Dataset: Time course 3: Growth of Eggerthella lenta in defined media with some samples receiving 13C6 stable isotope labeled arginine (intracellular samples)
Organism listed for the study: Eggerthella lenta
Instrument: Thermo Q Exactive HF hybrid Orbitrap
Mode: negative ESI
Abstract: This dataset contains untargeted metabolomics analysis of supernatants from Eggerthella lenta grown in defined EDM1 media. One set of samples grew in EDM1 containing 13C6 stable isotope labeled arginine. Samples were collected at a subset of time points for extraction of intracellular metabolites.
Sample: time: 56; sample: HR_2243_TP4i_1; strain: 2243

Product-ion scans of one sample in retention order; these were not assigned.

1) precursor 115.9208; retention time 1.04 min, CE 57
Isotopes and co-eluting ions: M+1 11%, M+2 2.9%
++++, >50%: 99.926
++, 5-20%: 77.685	73.558	64.245

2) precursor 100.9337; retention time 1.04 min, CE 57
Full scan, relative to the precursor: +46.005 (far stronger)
++++, >50%: 99.926
++, 5-20%: 100.905	100.946	100.926	100.961

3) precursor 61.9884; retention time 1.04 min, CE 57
++++, >50%: 61.988

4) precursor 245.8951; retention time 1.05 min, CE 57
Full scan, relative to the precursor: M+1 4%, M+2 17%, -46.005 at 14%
++++, >50%: 61.988
+++, 20-50%: 245.895
++, 5-20%: 199.901

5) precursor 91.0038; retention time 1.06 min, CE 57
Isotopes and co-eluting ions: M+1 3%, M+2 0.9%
++++, >50%: 83.123	67.464

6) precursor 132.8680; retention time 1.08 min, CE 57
++++, >50%: 132.868
+, <5%: 104.074

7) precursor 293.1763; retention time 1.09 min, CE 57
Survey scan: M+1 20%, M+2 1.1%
++++, >50%: 221.155	236.105	220.147
+++, 20-50%: 293.177	148.053	96.960
++, 5-20%: 205.124	177.092	71.014	192.117
+, <5%: 204.115	207.138	235.134	127.076	164.084	79.957

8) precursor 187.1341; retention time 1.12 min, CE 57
++++, >50%: 99.926
+++, 20-50%: 57.976	115.921	66.010	116.929
++, 5-20%: 159.879	187.134	141.128	141.868	61.988	142.914
+, <5%: 175.941	144.923	99.949	129.936

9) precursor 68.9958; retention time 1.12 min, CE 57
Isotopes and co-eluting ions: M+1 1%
++++, >50%: 68.996

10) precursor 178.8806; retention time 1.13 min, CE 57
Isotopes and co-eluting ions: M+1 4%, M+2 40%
++++, >50%: 178.881	57.976
+++, 20-50%: 114.936

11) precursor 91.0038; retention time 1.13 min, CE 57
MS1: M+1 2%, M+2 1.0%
++++, >50%: 52.937

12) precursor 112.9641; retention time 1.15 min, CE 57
++++, >50%: 68.996

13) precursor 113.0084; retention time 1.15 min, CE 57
++++, >50%: 68.996

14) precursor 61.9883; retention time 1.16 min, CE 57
++++, >50%: 61.988

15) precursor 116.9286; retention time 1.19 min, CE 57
++++, >50%: 116.929	99.926
+++, 20-50%: 73.030
+, <5%: 100.926

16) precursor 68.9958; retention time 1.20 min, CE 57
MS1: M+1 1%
++++, >50%: 68.996

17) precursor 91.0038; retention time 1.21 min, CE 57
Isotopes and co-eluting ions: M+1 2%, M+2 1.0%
++++, >50%: 52.576	68.688

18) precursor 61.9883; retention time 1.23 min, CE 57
++++, >50%: 61.988

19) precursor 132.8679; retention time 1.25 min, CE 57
++++, >50%: 132.868
+, <5%: 113.151	129.118

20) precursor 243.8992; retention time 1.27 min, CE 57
++++, >50%: 61.988
+++, 20-50%: 243.900
++, 5-20%: 197.907	103.920
+, <5%: 215.920

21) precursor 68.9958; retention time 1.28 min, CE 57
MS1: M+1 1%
++++, >50%: 68.996

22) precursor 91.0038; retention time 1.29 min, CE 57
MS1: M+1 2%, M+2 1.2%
++++, >50%: 79.754	79.227

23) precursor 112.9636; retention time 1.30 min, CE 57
++++, >50%: 68.996

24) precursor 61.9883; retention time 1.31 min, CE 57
++++, >50%: 61.988

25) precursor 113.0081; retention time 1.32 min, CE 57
++++, >50%: 68.996

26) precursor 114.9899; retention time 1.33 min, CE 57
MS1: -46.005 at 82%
++++, >50%: 68.996
++, 5-20%: 98.025	97.931
+, <5%: 72.045	114.990

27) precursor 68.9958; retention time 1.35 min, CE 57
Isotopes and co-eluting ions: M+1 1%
++++, >50%: 68.996

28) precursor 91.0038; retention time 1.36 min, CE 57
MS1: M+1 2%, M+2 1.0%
++++, >50%: 54.457	82.265	88.111

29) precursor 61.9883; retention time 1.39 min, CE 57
++++, >50%: 61.988

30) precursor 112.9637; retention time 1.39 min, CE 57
++++, >50%: 68.996

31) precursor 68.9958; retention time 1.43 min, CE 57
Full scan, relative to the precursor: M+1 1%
++++, >50%: 68.996
+, <5%: 67.001	55.916

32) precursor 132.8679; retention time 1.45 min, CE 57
++++, >50%: 132.868
+, <5%: 51.003

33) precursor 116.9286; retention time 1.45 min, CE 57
++++, >50%: 116.929	99.926
+++, 20-50%: 73.030
++, 5-20%: 99.009

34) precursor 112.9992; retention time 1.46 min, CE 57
++++, >50%: 68.996

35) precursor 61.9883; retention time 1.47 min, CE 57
++++, >50%: 61.988

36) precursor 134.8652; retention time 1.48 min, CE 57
++++, >50%: 134.865
+, <5%: 94.186

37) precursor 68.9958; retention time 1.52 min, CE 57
++++, >50%: 68.996
+, <5%: 50.446	61.407

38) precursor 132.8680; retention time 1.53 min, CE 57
++++, >50%: 132.868
+, <5%: 54.025	102.133	126.044	71.985

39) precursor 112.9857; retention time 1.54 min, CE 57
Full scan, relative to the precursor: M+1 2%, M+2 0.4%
++++, >50%: 68.996
+, <5%: 112.986

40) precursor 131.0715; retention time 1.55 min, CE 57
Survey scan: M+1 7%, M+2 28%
++++, >50%: 131.072	128.661

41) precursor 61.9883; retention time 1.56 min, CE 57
++++, >50%: 61.988

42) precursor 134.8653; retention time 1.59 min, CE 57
++++, >50%: 134.865
+, <5%: 134.047	134.892	134.833

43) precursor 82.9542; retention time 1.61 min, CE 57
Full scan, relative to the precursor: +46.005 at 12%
++++, >50%: 82.954
++, 5-20%: 66.959

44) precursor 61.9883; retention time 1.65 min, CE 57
++++, >50%: 61.988

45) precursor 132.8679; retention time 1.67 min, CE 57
++++, >50%: 132.868
+, <5%: 118.936	74.027	74.087

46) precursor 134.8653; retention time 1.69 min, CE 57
++++, >50%: 134.865
+, <5%: 122.842

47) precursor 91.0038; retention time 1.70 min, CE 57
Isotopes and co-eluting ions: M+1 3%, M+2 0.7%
++++, >50%: 74.855

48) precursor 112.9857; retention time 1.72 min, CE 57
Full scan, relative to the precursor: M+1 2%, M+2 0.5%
++++, >50%: 68.996
+, <5%: 112.986

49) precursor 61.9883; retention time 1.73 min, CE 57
++++, >50%: 61.988

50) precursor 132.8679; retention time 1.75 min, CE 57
++++, >50%: 132.868
+, <5%: 75.798	77.879	63.324	65.538	71.396

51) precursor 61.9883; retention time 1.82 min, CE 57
++++, >50%: 61.988

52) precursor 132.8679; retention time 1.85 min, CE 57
++++, >50%: 132.868
+, <5%: 101.924

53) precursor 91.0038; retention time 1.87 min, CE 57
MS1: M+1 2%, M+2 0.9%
++++, >50%: 54.072	54.114	71.722

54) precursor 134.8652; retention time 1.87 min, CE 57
++++, >50%: 134.865
+, <5%: 92.026	60.028

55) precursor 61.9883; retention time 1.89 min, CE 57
++++, >50%: 61.988

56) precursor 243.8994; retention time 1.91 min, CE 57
++++, >50%: 61.988
+++, 20-50%: 243.900
++, 5-20%: 197.906
+, <5%: 103.920

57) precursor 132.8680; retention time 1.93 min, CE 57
++++, >50%: 132.868
+, <5%: 62.397	54.619	53.085

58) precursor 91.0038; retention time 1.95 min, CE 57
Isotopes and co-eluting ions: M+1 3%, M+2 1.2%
++++, >50%: 91.030

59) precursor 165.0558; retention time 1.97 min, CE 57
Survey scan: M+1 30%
++++, >50%: 147.045
+++, 20-50%: 119.050	72.993	165.056
++, 5-20%: 121.030	148.049	117.035	61.989	91.921	89.926
+, <5%: 140.919	80.036	67.040

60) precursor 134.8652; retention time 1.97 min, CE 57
++++, >50%: 134.865
+, <5%: 119.395

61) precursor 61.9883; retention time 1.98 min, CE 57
++++, >50%: 61.988

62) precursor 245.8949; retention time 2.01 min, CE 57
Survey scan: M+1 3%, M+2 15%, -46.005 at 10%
++++, >50%: 61.988
+++, 20-50%: 245.895
++, 5-20%: 199.902

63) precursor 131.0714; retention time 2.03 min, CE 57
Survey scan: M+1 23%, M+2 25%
++++, >50%: 85.066	131.072
+++, 20-50%: 111.625	104.600	71.427
